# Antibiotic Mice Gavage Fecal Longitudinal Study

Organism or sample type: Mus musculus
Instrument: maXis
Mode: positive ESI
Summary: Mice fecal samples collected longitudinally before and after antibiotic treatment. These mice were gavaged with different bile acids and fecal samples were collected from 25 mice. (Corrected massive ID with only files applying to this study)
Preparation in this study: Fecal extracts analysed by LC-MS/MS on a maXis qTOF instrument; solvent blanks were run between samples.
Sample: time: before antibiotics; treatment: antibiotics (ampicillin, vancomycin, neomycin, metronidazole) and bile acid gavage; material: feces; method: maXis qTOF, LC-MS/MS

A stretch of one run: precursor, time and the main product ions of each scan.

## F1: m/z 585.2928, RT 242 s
strong (>30%): 187.146 166.050
medium (5-30%): 585.291 344.120 230.084 229.094 215.140 188.144 167.053 138.057 122.060 120.084 116.069 86.098

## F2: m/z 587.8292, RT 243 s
strong (>30%): 187.144
medium (5-30%): 586.298 585.286 504.327 373.285 344.115 229.091 228.134 215.139 188.147 166.050 147.112 143.117 101.069

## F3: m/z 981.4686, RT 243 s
strong (>30%): 652.367 651.361 633.352 597.331
medium (5-30%): 634.354 615.354 598.325 568.325 567.315 536.296 518.285 482.255 452.254 369.181

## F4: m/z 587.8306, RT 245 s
strong (>30%): 187.144
medium (5-30%): 586.319 585.284 558.003 504.322 329.185 328.144 216.139 215.138 209.081 188.148 166.049 147.114 120.079

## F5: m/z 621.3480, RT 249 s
strong (>30%): 558.014 540.006 477.989
medium (5-30%): 541.010 484.248 475.991 455.988 415.969 413.974 393.969 329.186 311.172 252.122 148.003

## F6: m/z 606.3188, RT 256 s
strong (>30%): 277.192 206.118
medium (5-30%): 459.298 458.263 443.271 442.271 441.256 440.249 424.254 357.099 263.141 236.124 222.113 207.121

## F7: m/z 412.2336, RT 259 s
strong (>30%): 177.054 147.044 145.030
medium (5-30%): 219.119 201.093 183.078 178.059 173.093 157.067 149.058 146.034 117.033 111.075 110.072

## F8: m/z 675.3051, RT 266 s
strong (>30%): 383.125 180.102
medium (5-30%): 470.268 385.124 384.132 305.191 181.103 116.072
weak (<5%): 273.122 120.086

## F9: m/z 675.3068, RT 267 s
strong (>30%): 383.127 180.102
medium (5-30%): 470.264 385.129 384.132 305.187 181.105
weak (<5%): 345.181 303.174

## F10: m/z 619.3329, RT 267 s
strong (>30%): 558.015 540.009 477.990 250.109
medium (5-30%): 541.006 475.995 457.981 455.985 415.982 413.976 393.974 363.191 331.951 206.120

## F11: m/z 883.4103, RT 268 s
strong (>30%): 617.251 323.092
medium (5-30%): 883.400 619.257 618.252 590.245 589.254 493.191 439.188 422.162 414.188 411.180 324.090 315.131

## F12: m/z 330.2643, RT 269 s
strong (>30%): 211.076
medium (5-30%): 271.096 253.084 212.079

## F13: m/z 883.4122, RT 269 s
strong (>30%): 618.256 617.252 439.187 323.091
medium (5-30%): 615.246 590.261 589.262 494.201 493.201 440.193 422.160 324.093 315.136 267.169

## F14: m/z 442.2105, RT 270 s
strong (>30%): 323.091 267.167 250.143 177.055 137.061
medium (5-30%): 439.189 423.158 372.258 371.252 353.246 298.106 268.175 201.054 179.071

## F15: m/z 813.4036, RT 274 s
strong (>30%): 813.411 237.160 220.136
medium (5-30%): 795.388 665.352 649.349 648.340 578.260 577.252 238.159 221.132
weak (<5%): 673.361 647.336 579.267

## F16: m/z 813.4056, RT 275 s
strong (>30%): 813.409 237.160 220.135
medium (5-30%): 649.355 648.327 577.245 560.260 429.203 341.105 238.164 219.148
weak (<5%): 673.353 409.209 339.089

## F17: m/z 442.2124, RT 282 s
strong (>30%): 351.090 267.171 250.143 137.061
medium (5-30%): 425.292 352.099 350.100 319.055 293.068 291.134 243.208 183.110 177.055 147.995

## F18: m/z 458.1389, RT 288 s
strong (>30%): 256.040 228.048
medium (5-30%): 315.087 275.171 274.057 230.042 229.050 184.074 116.071
weak (<5%): 334.179 297.066 144.103 135.115

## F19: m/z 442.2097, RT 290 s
strong (>30%): 137.059
medium (5-30%): 439.181 422.158 351.088 309.069 308.070 267.171 250.142 180.077 177.055 151.074 135.082
weak (<5%): 396.170 175.043

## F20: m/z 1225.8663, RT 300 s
strong (>30%): 818.583 817.581 373.273
medium (5-30%): 819.591 409.295 392.288 391.284 374.277 355.263
weak (<5%): 410.299

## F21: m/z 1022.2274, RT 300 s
strong (>30%): 817.585 391.284 373.273 355.263
medium (5-30%): 819.594 818.584 410.302 409.296 392.289 374.276 356.261
weak (<5%): 393.289

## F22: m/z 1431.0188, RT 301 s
strong (>30%): 818.582 817.579
medium (5-30%): 819.581 409.293 391.280 373.270

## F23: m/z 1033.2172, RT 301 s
strong (>30%): 839.560 817.575 431.274 391.283 373.272 355.262
medium (5-30%): 840.560 818.587 432.280 426.316 409.300 392.290 374.276 356.266

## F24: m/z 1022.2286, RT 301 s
strong (>30%): 817.584 391.285 374.276 373.275 355.263
medium (5-30%): 819.589 818.593 410.296 409.294 392.292 391.231 373.231 356.266
weak (<5%): 159.117

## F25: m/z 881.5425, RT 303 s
strong (>30%): 374.278 373.273 358.280 357.278 356.265 355.263
medium (5-30%): 391.285 376.285 375.271 339.262 338.261 337.246 243.209 159.113

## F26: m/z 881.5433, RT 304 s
strong (>30%): 373.274 355.262
medium (5-30%): 391.283 375.287 374.274 358.283 357.277 356.269 337.253 177.053
weak (<5%): 475.285

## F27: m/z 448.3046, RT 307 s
strong (>30%): 448.309
medium (5-30%): 386.273 272.127 260.138 177.052 175.117 173.131 167.075 159.112 141.114 138.083 136.085 124.077 116.071

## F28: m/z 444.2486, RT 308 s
strong (>30%): 138.090
medium (5-30%): 252.172 251.178 207.148 140.107 139.094 122.060 120.079
weak (<5%): 94.064 80.049

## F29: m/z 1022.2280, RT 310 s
strong (>30%): 817.581 391.284 373.274
medium (5-30%): 819.589 818.584 392.288 374.276 355.262

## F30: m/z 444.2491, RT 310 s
strong (>30%): 138.092
medium (5-30%): 256.045 251.174 207.151 149.095 140.110 139.095 122.062 96.068
weak (<5%): 235.144 124.075
